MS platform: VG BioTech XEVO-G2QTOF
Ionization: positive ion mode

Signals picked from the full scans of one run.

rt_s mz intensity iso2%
56 723.204 4.5e2 -
56 256.081 3.8e2 -
57 476.163 6.5e2 -
57 354.109 4.0e2 -
57 200.161 4.0e2 -
57 836.146 3.6e2 -
57 343.123 7.0e2 -
57 189.039 6.1e2 -
57 738.147 5.8e2 -
57 95.049 5.6e2 -
57 414.046 5.1e2 -
57 131.035 4.5e2 -
57 541.149 4.2e2 -
57 739.165 3.7e2 -
57 326.119 3.3e2 -
57 163.060 8.8e2 -
57 109.028 7.5e2 -
57 70.065 7.2e2 -
57 124.039 5.6e2 -
57 576.093 5.3e2 -
57 723.193 4.2e2 -
57 783.219 7.9e2 -
57 429.931 6.5e2 -
57 591.985 6.3e2 -
57 370.083 5.6e2 -
57 836.128 5.6e2 -
57 337.090 3.8e2 -
57 230.989 6.2e2 -
57 194.074 3.6e2 -
57 351.072 3.4e2 -
57 251.140 3.3e2 -
57 541.643 3.2e2 -
57 131.033 5.0e2 -
57 187.109 4.8e2 -
57 494.006 4.5e2 -
57 149.062 3.3e2 -
57 304.153 3.1e2 -
57 365.104 6.4e2 -
57 738.168 3.2e2 -
57 233.984 3.1e2 -
57 269.150 3.1e2 -
57 541.140 6.3e2 -
57 84.081 6.0e2 -
57 200.165 5.2e2 -
57 348.069 5.2e2 -
57 204.086 4.4e2 -
57 783.206 4.1e2 -
57 482.106 3.6e2 -
57 101.023 3.3e2 -
58 157.013 7.0e2 -
58 143.034 4.2e2 -
58 162.019 3.5e2 -
58 294.001 3.2e2 -
58 186.111 3.2e2 -
58 324.021 3.2e2 -
58 738.155 6.0e2 -
58 494.013 5.5e2 -
58 592.989 4.5e2 -
58 129.018 7.8e2 -
58 99.043 4.9e2 -
58 306.005 4.8e2 -
58 836.137 4.8e2 -
58 433.020 4.7e2 -
58 289.095 4.4e2 -
58 336.011 3.8e2 -
58 558.083 3.1e2 -
58 243.030 3.1e2 -
58 129.110 6.3e2 -
58 115.039 5.8e2 -
58 368.003 5.0e2 -
58 335.073 4.1e2 -
58 277.036 3.6e2 -
58 441.104 5.7e2 -
58 365.113 3.7e2 -
58 199.148 3.5e2 -
58 230.991 8.3e2 -
58 324.016 5.2e2 -
58 460.201 5.1e2 -
58 837.125 4.8e2 -
58 176.094 4.0e2 -
58 346.047 7.5e2 -
58 251.139 3.8e2 -
58 113.023 3.6e2 -
59 162.022 8.3e2 -
59 89.024 6.3e2 -
59 205.950 5.1e2 -
59 517.000 4.0e2 -
59 664.121 4.1e2 -
59 291.009 3.2e2 -
59 157.023 6.8e2 -
59 242.140 4.5e2 -
59 113.101 6.0e2 -
59 286.916 4.2e2 -
59 278.975 3.7e2 -
59 368.007 3.8e2 -
59 325.118 3.6e2 -
59 176.091 3.6e2 -
59 230.990 6.0e2 -
59 279.055 3.4e2 -
59 219.969 3.3e2 -
59 158.118 5.0e2 -
59 291.021 4.8e2 -
59 277.032 3.9e2 -
59 291.014 5.7e2 -
59 129.108 3.7e2 -
60 104.107 4.1e2 -
60 242.136 3.2e2 -
60 275.983 4.6e2 -
60 275.993 5.1e2 -
60 138.055 4.7e2 -
60 72.080 6.2e2 -
60 286.925 5.2e2 -
60 396.038 6.8e2 -
60 396.025 3.7e2 -
60 163.059 3.1e2 -
60 158.116 4.7e2 -
60 286.913 4.6e2 -
60 346.050 4.5e2 -
60 242.140 4.2e2 -
60 278.975 3.7e2 -
60 277.032 3.6e2 -
61 189.042 4.2e2 -
61 254.968 4.1e2 -
61 231.965 3.5e2 -
61 323.158 6.1e2 -
61 174.887 3.3e2 -
61 463.063 3.4e2 -
61 89.024 4.1e2 -
61 230.996 3.5e2 -
61 277.931 4.2e2 -
61 396.034 3.7e2 -
61 291.019 5.0e2 -
62 285.911 4.7e2 -
62 405.001 3.3e2 -
62 104.106 3.8e2 -
62 160.095 3.2e2 -
62 261.037 7.2e2 -
62 128.951 3.3e2 -
62 141.017 3.3e2 -
63 263.014 4.2e2 -
63 277.941 3.8e2 -
63 286.931 3.2e2 -
63 225.196 6.8e2 -
63 273.001 3.8e2 -
65 277.931 5.5e2 -
65 84.081 3.5e2 -
65 322.966 8.4e2 -
65 229.975 4.8e2 -
65 172.978 4.6e2 -
65 383.893 3.1e2 -
65 310.089 3.2e2 -
65 278.979 3.1e2 -
65 405.012 3.5e2 -
65 128.950 6.0e2 -
65 291.018 4.2e2 -
65 89.023 6.4e2 -
65 381.083 4.2e2 -
66 189.039 5.4e2 -
66 231.969 5.0e2 -
66 130.047 5.0e2 -
66 172.062 3.3e2 -
66 160.061 4.1e2 -
66 277.936 7.2e2 -
66 230.991 4.8e2 -
66 309.094 3.9e2 -
66 198.146 3.7e2 -
66 193.928 3.2e2 -
66 113.101 3.8e2 -
66 172.098 5.3e2 -
66 233.946 4.3e2 -
67 187.939 3.6e2 -
67 160.058 3.4e2 -
67 241.927 4.5e2 -
67 285.911 8.2e2 -
67 177.955 3.5e2 -
67 159.945 3.4e2 -
68 172.056 3.4e2 -
68 189.954 3.8e2 -
68 393.983 3.5e2 -
68 380.975 4.0e2 -
68 229.971 4.3e2 -
68 291.015 3.5e2 -
68 405.008 3.2e2 -
68 130.966 5.3e2 -
68 101.023 3.7e2 -
69 285.904 6.4e2 -
69 309.091 3.7e2 -
69 150.058 3.1e2 -
69 230.989 7.8e2 -
69 128.948 5.3e2 -
69 437.973 4.9e2 -
69 344.916 3.5e2 -
69 174.078 3.9e2 -
69 187.940 4.4e2 -
69 323.169 4.2e2 -
69 323.156 3.8e2 -
69 336.980 3.2e2 -
69 113.963 5.4e2 -
70 379.978 4.1e2 -
70 131.034 5.9e2 -
70 229.975 3.4e2 -
70 299.931 4.4e2 -
70 177.039 5.1e2 -
70 130.022 3.5e2 -
71 187.938 4.3e2 -
71 205.948 3.9e2 -
71 179.047 3.6e2 -
71 141.019 3.2e2 -
71 309.095 4.0e2 -
71 336.977 3.3e2 -
71 174.073 3.2e2 -
71 299.936 4.9e2 -
71 135.943 3.3e2 -
71 242.983 4.2e2 -
71 158.961 7.0e2 -
72 391.984 4.3e2 -
72 177.041 3.4e2 -
72 287.979 3.6e2 -
72 187.942 3.6e2 -
72 343.916 6.7e2 -
72 72.080 3.5e2 -
72 323.169 3.1e2 -
72 174.076 5.4e2 -
72 245.944 3.9e2 -
72 143.953 3.4e2 -
73 242.978 3.1e2 -
73 202.954 3.1e2 -
73 335.943 6.8e2 -
73 344.921 6.0e2 -
73 158.959 4.9e2 -
73 287.980 4.8e2 -
73 391.990 3.3e2 -
73 128.070 3.3e2 -
73 148.060 4.7e2 -
73 335.946 4.6e2 -
73 215.016 3.7e2 -
74 309.092 3.2e2 -
74 174.073 3.6e2 -
74 245.948 3.5e2 -
74 124.039 3.2e2 -
74 344.924 6.4e2 -
74 439.984 3.3e2 -
74 130.046 3.3e2 -
74 335.937 6.3e2 -
74 347.977 3.6e2 -
74 256.081 3.3e2 -
74 242.981 4.0e2 -
74 246.953 3.3e2 -
75 158.961 4.9e2 -
75 407.032 3.4e2 -
75 187.937 3.1e2 -
75 246.951 3.9e2 -
75 193.032 4.0e2 -
75 130.122 5.5e2 -
75 391.972 4.7e2 -
75 335.941 5.2e2 -
75 439.982 4.6e2 -
75 158.958 4.5e2 -
75 379.969 3.3e2 -
76 143.950 3.8e2 -
76 148.057 3.6e2 -
76 391.983 4.0e2 -
76 347.978 3.6e2 -
76 215.017 5.0e2 -
76 245.944 3.2e2 -
76 148.061 4.4e2 -
76 173.961 3.3e2 -
76 202.957 3.1e2 -
77 299.937 4.3e2 -
77 193.034 4.2e2 -
77 158.960 6.8e2 -
77 335.938 7.4e2 -
77 391.980 5.1e2 -
77 128.949 4.0e2 -
78 70.065 4.1e2 -
78 335.987 3.3e2 -
78 299.934 4.2e2 -
78 143.953 3.2e2 -
78 394.995 3.6e2 -
78 193.034 4.1e2 -
78 347.979 4.4e2 -
78 68.998 3.5e2 -
78 158.963 6.4e2 -
78 309.086 4.9e2 -
78 344.922 3.4e2 -
79 287.977 3.6e2 -
79 391.979 4.7e2 -
79 130.965 4.1e2 -
79 394.990 6.9e2 -
79 335.978 7.9e2 -
79 172.059 3.3e2 -
79 158.015 3.2e2 -
80 133.031 8.0e2 -
80 407.032 3.6e2 -
80 391.989 5.6e2 -
80 187.940 3.9e2 -
80 242.981 3.5e2 -
80 130.967 4.1e2 -
80 158.961 7.4e2 -
80 299.933 3.8e2 -
81 142.122 6.6e2 -
81 335.940 6.9e2 -
81 242.984 3.7e2 -
81 143.949 3.5e2 -
81 435.972 3.6e2 -
81 273.939 3.1e2 -
81 391.982 3.5e2 -
82 133.031 7.4e2 -
82 242.981 3.9e2 -
82 343.908 3.4e2 -
82 202.952 3.6e2 -
82 130.050 4.6e2 -
82 335.983 4.0e2 -
82 492.902 3.5e2 -
83 439.972 4.3e2 -
83 187.940 4.4e2 -
83 158.961 6.8e2 -
83 242.986 3.7e2 -
83 292.954 3.1e2 -
83 287.979 3.8e2 -
83 344.923 3.4e2 -
83 142.122 4.3e2 -
83 335.942 7.9e2 -
84 439.977 4.5e2 -
84 215.017 5.7e2 -
84 172.096 3.8e2 -
84 287.977 4.3e2 -
84 202.956 3.8e2 -
84 391.969 3.4e2 -
84 143.952 3.2e2 -
85 264.961 3.2e2 -
85 347.983 3.1e2 -
85 439.974 5.8e2 -
85 435.973 4.6e2 -
85 130.965 4.5e2 -
85 215.019 5.5e2 -
86 287.972 4.0e2 -
86 128.948 3.1e2 -
86 409.015 4.7e2 -
86 391.973 3.4e2 -
86 68.997 4.2e2 -
86 492.894 3.3e2 -
86 682.901 4.2e2 -
86 439.981 5.8e2 -
86 435.980 4.9e2 -
86 287.978 3.5e2 -
86 212.009 4.0e2 -
87 347.976 4.4e2 -
87 440.985 4.3e2 -
87 148.062 3.3e2 -
87 198.149 6.8e2 -
87 310.084 4.3e2 -
87 172.096 5.4e2 -
87 143.952 4.9e2 -
88 409.016 5.0e2 -
88 202.959 3.1e2 -
88 439.984 6.5e2 -
88 112.012 3.4e2 -
88 246.952 3.3e2 -
88 172.059 3.2e2 -
88 335.941 7.9e2 -
88 187.940 5.2e2 -
88 98.983 3.2e2 -
88 391.971 4.4e2 -
89 439.993 3.5e2 -
89 439.980 8.2e2 -
89 682.909 6.8e2 -
89 409.022 7.2e2 -
89 407.028 5.6e2 -
89 212.008 6.7e2 -
89 68.993 4.2e2 -
89 141.955 4.0e2 -
89 210.061 3.3e2 -
90 435.980 8.1e2 -
90 492.897 4.8e2 -
90 347.977 5.9e2 -
90 683.922 5.6e2 -
90 435.974 4.2e2 -
90 68.997 5.6e2 -
90 347.983 4.7e2 -
90 407.033 6.1e2 -
90 682.899 4.0e2 -
90 242.984 3.2e2 -
90 303.985 3.2e2 -
91 212.007 5.2e2 -
91 874.929 4.2e2 -
91 435.979 5.8e2 -
91 143.951 3.2e2 -
91 172.095 3.8e2 -
91 407.026 6.6e2 -
91 158.016 5.7e2 -
91 682.911 5.5e2 -
91 395.988 4.2e2 -
91 142.121 3.5e2 -
91 409.022 7.5e2 -
91 874.943 5.0e2 -
92 335.943 5.8e2 -
92 347.973 4.6e2 -
92 112.011 3.8e2 -
92 187.944 3.7e2 -
